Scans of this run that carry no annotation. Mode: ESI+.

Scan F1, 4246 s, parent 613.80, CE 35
253.0351[36],321.2754[61],351.1100[56],369.1559[9],375.1469[28],379.2724[28],393.2101[27],441.3329[31],451.2359[26],455.4626[48],463.3503[18],466.3483[27],469.0728[70],473.6935[20],483.3460[54],485.4337[31],499.5087[24],540.2433[69],554.9127[51],566.9018[100],570.5026[81],576.9451[42],585.8326[69],595.4609[99],596.4186[72]

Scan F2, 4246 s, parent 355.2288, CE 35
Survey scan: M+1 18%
123.0371[2],189.1297[2],243.1365[2],245.0127[3],258.0457[4],272.1890[3],298.2042[4],321.3833[6],339.2252[100],340.2358[5]

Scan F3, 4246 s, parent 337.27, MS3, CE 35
119.2132[7],161.3716[4],177.1712[9],180.9113[13],195.0999[12],197.1793[9],201.1550[5],209.0519[9],211.1103[15],213.1050[16],237.2759[3],243.3181[3],251.1425[10],253.2599[6],293.1865[6],309.3281[33],319.3328[100],334.5244[12]

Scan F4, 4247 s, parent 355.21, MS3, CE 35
133.1091[3],224.9538[12],261.4837[12],337.1913[100]

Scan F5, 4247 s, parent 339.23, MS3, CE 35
147.1100[3],157.1512[2],159.2985[2],161.2591[6],183.2340[3],205.2998[2],213.0564[3],217.1850[3],223.2359[5],229.3811[3],245.4543[6],283.5021[6],285.3003[5],296.9785[3],321.3066[100],322.2275[5]

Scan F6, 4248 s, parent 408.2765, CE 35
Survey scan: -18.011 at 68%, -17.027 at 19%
123.9037[8],145.1582[12],151.0027[15],154.9840[8],156.8394[9],201.1548[8],204.9574[19],241.0030[21],255.2184[16],265.1381[10],272.8008[13],314.3293[7],318.3549[12],322.1038[8],323.3017[26],333.2220[7],337.2459[27],341.3789[63],345.3608[7],355.0994[17],358.9008[11],372.9130[16],377.3620[10],390.3560[100],391.0811[27],391.8966[18]

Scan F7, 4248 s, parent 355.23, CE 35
132.8793[3],156.9695[5],172.9382[2],196.2088[2],208.9932[2],225.2605[2],227.0523[3],255.1392[2],261.0577[2],295.1614[3],313.8838[19],319.1028[2],331.3823[5],337.2801[100]

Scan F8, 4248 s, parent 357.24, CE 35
132.9615[2],147.1914[4],158.9410[4],175.1539[4],186.9458[4],213.1198[6],224.0243[2],243.1578[3],245.0437[2],251.3143[5],253.2428[5],261.1633[4],295.1940[2],307.8774[2],311.2023[3],321.2759[17],339.2499[100],340.2736[2],341.2707[2]

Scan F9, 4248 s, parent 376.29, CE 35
107.0936[5],172.9898[6],197.1343[4],199.1685[4],203.0537[6],207.1124[28],209.1758[5],224.8349[7],234.1483[2],248.2682[5],249.0514[7],269.0609[9],286.0626[7],289.1408[5],292.0549[4],297.8856[14],305.1355[3],309.1475[4],313.9767[7],323.2267[3],327.2544[10],330.1739[20],333.2184[4],334.9822[18],341.2187[69],345.0730[9],352.9665[3],357.9738[16],358.7623[100],359.4309[25],362.2734[4]

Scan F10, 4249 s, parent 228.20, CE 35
96.9639[4],109.0995[3],129.0429[4],133.1008[3],147.0885[5],175.0947[50],187.0337[13],193.1211[100],210.2106[55],211.1838[82]

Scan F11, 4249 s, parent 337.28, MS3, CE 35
109.2072[4],119.2156[4],128.2119[6],136.9545[6],147.1257[11],159.0723[18],161.2710[7],175.1821[3],180.9397[8],185.0730[2],195.0449[7],197.2089[16],215.0985[8],218.9453[4],220.9211[8],236.9511[2],239.2065[9],243.2705[5],252.9372[3],255.2435[11],261.3550[8],273.1127[5],275.0645[3],291.3637[4],295.1922[4],301.3348[2],309.3374[10],319.2781[100],326.8934[8]

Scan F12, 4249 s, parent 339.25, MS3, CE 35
119.0611[10],134.9102[3],171.2524[2],187.0438[12],206.9309[3],225.0509[2],237.0756[3],240.9988[4],245.5636[4],255.0928[5],257.3616[3],261.1562[8],269.3633[2],303.3695[4],314.3432[3],321.2418[100]

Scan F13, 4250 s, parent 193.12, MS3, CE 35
104.8910[10],119.1581[18],132.8673[8],134.8981[4],175.0755[100]

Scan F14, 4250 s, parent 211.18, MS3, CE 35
97.1874[3],109.0045[2],114.8038[2],121.2990[4],127.0864[2],149.1939[8],151.2159[10],175.2170[72],193.1296[100]

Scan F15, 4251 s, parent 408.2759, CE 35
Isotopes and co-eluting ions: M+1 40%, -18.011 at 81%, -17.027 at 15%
161.0724[16],183.1198[35],208.9541[29],219.1509[32],221.9316[32],243.0919[21],271.1739[18],279.3493[28],280.9819[32],295.3411[22],297.2721[90],300.9704[68],308.2149[21],323.3006[27],337.0694[100],341.1490[96],362.1306[29],367.4236[42],371.7555[21],373.1766[16],376.9920[72]

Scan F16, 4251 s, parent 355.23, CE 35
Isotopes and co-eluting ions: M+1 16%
276.9911[2],295.2967[3],301.2666[6],309.2569[2],313.9037[21],319.1248[5],324.0921[3],331.8214[3],337.3001[100]

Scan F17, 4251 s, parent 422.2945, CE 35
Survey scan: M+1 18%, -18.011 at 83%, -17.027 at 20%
126.9532[5],141.0368[15],143.0388[13],163.1652[22],167.0986[16],184.9042[7],192.9490[7],223.2626[11],235.2616[12],241.2679[30],242.9067[12],255.0916[7],257.1691[16],261.2125[16],269.3053[8],271.2075[8],273.0228[9],280.2419[7],282.9896[27],297.2823[10],306.8716[7],334.7614[7],337.3553[100],341.1924[7],341.8421[15],355.3274[51],359.4426[9],361.7005[5],369.2198[23],373.0122[21],381.1264[19],387.3317[17],391.0294[30],392.2293[5],393.7382[15],404.3898[43]

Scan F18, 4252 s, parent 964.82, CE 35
479.2562[100],623.4593[71],734.2673[15],757.8165[17],790.3788[32],819.5182[30],866.7820[89],903.0945[31],920.8231[68],955.5704[81]

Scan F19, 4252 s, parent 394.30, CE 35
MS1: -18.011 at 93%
136.0596[13],145.0331[16],175.0441[5],202.7723[11],205.0307[5],264.1326[8],288.2512[18],291.1025[13],334.2144[11],341.3098[12],355.1789[17],376.0147[5],377.2296[100],385.1519[35]

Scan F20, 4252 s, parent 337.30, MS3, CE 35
135.3302[14],151.1304[11],159.3781[11],163.0178[5],167.0953[20],173.1815[6],184.7937[10],187.0548[18],195.1714[11],201.3030[10],207.1710[16],213.0878[22],225.1072[15],229.0843[35],243.4471[54],267.4465[5],268.7223[8],271.4617[6],279.3451[4],291.4525[5],301.3135[100],318.7608[11],319.3640[67]

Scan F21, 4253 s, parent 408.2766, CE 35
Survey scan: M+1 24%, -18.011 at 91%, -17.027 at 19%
130.9951[12],141.1338[25],161.0302[14],207.1078[26],211.1498[10],215.1399[26],216.8953[15],223.2149[7],226.1400[11],233.0323[13],241.1739[26],255.2421[43],257.2819[8],263.1665[8],265.1866[29],267.1949[28],268.9034[11],271.0640[35],286.2458[18],287.0280[9],288.9928[17],305.0690[14],323.0579[15],325.2279[14],337.0423[26],350.1661[11],351.3708[7],355.0522[24],363.1591[48],364.3010[14],370.0464[11],373.3846[6],381.0070[10],389.9674[67],391.0768[100],400.2630[33]

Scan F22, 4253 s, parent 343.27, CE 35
307.3630[2],312.3448[3],325.2240[100]

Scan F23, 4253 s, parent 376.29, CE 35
113.1173[4],122.9640[5],139.0513[8],154.0782[4],168.8435[3],170.8057[12],181.0718[3],195.0911[6],200.0595[6],202.9740[7],207.0182[5],211.0105[9],231.9243[8],237.2778[8],239.0425[51],242.0265[6],243.2538[3],245.9140[2],250.8728[19],262.9581[3],268.9402[11],277.0782[4],285.0939[6],291.2300[34],299.3165[7],306.6733[3],311.8975[12],313.2223[4],327.1525[60],330.1636[2],333.3939[5],341.1694[88],344.9934[15],349.1013[4],358.0694[75],359.0708[100]

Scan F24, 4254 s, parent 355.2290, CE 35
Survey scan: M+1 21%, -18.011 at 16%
269.0946[3],293.2357[4],308.1869[3],321.2453[6],339.1950[100],347.8037[4]

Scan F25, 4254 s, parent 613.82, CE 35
253.9722[26],325.2000[49],367.2580[14],378.0763[27],398.3926[26],412.1257[28],443.3404[100],446.3012[8],450.3515[23],483.3610[25],497.5377[23],506.0779[27],552.9361[26],577.0930[28],583.7823[43],595.1301[31],596.4761[26]

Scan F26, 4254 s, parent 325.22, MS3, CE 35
108.9252[4],115.0406[4],121.1913[5],123.0287[13],130.9670[14],132.8627[3],141.1269[5],145.1286[3],151.1763[9],155.1593[5],157.0088[8],159.1011[4],165.2755[8],169.1853[5],171.1277[9],185.1389[5],187.2690[7],197.4942[5],211.1540[14],223.2803[6],224.5180[5],225.2188[3],229.3454[3],243.1133[6],247.1870[28],255.2490[4],265.4093[6],279.1860[8],283.2753[4],289.2409[21],305.1494[7],307.2902[100]

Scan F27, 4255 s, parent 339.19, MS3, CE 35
120.9955[3],132.6771[5],147.1143[4],196.9606[11],200.9664[4],203.1421[5],218.8475[3],220.9972[3],236.9912[7],241.2437[5],243.1306[4],254.8394[6],257.3600[4],266.1289[4],283.3115[3],295.4619[4],303.4920[5],321.3468[100]

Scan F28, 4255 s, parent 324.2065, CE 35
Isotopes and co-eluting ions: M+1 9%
212.1048[2],268.1323[100]

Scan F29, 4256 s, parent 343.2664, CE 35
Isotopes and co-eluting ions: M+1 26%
309.1117[2],325.2390[100]

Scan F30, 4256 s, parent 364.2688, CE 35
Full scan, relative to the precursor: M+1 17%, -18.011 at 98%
108.9612[5],112.9265[4],123.0112[13],135.1322[5],136.8684[3],138.9717[8],150.8986[4],169.1771[4],173.1808[3],175.1428[6],185.0051[22],189.0924[6],193.1340[9],193.8315[4],197.1180[5],202.9534[19],207.2294[3],233.1607[6],234.1827[16],237.3000[4],241.0410[9],249.1445[19],252.8636[8],267.1837[8],275.2437[10],283.2756[12],287.3132[11],292.9773[3],305.1501[60],306.0795[3],315.2050[18],328.9452[40],332.0891[7],333.7036[3],346.3659[88],347.2206[100]

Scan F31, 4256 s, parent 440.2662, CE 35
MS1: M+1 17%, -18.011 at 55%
163.0478[53],209.1169[8],213.1743[13],231.8244[6],255.0321[60],277.2841[28],293.3327[11],351.4025[13],352.0338[8],357.4214[13],360.3783[13],370.3109[5],380.3139[41],391.1559[58],404.7373[16],421.7219[41],422.3644[100],423.2288[20]

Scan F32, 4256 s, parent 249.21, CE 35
116.9195[13],129.1272[5],133.1114[2],167.1131[4],172.9795[100],174.8356[13],179.1430[4],189.1471[3],192.9860[9],203.0067[3],205.0967[2],207.2130[10],213.1379[4],221.1258[2],231.0427[36]

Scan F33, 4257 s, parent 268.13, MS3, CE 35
212.0584[100],252.1701[6]

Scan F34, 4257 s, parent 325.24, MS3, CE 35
106.8135[2],108.9455[5],124.5300[4],128.8616[2],131.0661[2],135.0453[2],137.2290[5],141.1270[5],142.9695[4],151.1361[8],155.0898[4],157.0254[4],169.1275[11],171.0890[8],173.0267[2],181.2774[3],184.5446[3],197.1998[3],202.9917[3],209.2245[2],210.9850[5],214.1484[3],224.9602[8],229.2505[2],243.2364[2],247.3285[31],251.0650[2],253.2388[5],269.2908[9],283.4085[3],295.2825[3],305.2984[5],307.3751[100]

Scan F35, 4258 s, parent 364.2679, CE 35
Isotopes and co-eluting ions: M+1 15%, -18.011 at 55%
110.9505[21],119.0686[29],120.9070[9],122.8739[23],126.9907[13],137.0635[11],139.0231[14],149.1698[12],155.0448[49],167.1562[20],181.1329[38],185.0419[23],195.0351[16],203.1006[18],222.2433[12],236.9753[20],239.0043[10],249.2406[16],250.3068[34],259.2245[9],277.2737[48],279.2330[18],283.2077[10],297.2953[10],305.2624[47],309.9438[14],315.1738[14],318.8317[11],321.3324[9],323.1786[65],328.2294[87],328.9094[20],333.2139[30],346.2090[100],347.1150[98],355.3229[10]

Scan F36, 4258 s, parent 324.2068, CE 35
212.1645[3],268.1624[100]

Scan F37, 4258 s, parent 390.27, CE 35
183.0531[3],243.0704[4],251.2084[4],264.0862[5],294.9481[3],303.1259[3],323.2401[4],324.3367[6],339.1406[9],341.2247[100],347.3965[5],355.3258[42],359.0462[24],372.9303[57]

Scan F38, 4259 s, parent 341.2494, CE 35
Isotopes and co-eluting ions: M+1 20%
307.1456[10],325.3221[100]

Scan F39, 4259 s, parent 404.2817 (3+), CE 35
251.1404[2],337.2386[29],341.1645[2],344.4803[3],355.2789[100],369.1441[2],372.4101[4],373.3014[3],386.0481[5],386.8998[3]

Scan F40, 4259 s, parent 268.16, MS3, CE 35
167.1654[3],212.1094[100],252.0824[10]

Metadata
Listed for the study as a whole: food metagenome, blank sample
Instrument: LTQ-FT (Thermo Fisher Scientific)
Sample: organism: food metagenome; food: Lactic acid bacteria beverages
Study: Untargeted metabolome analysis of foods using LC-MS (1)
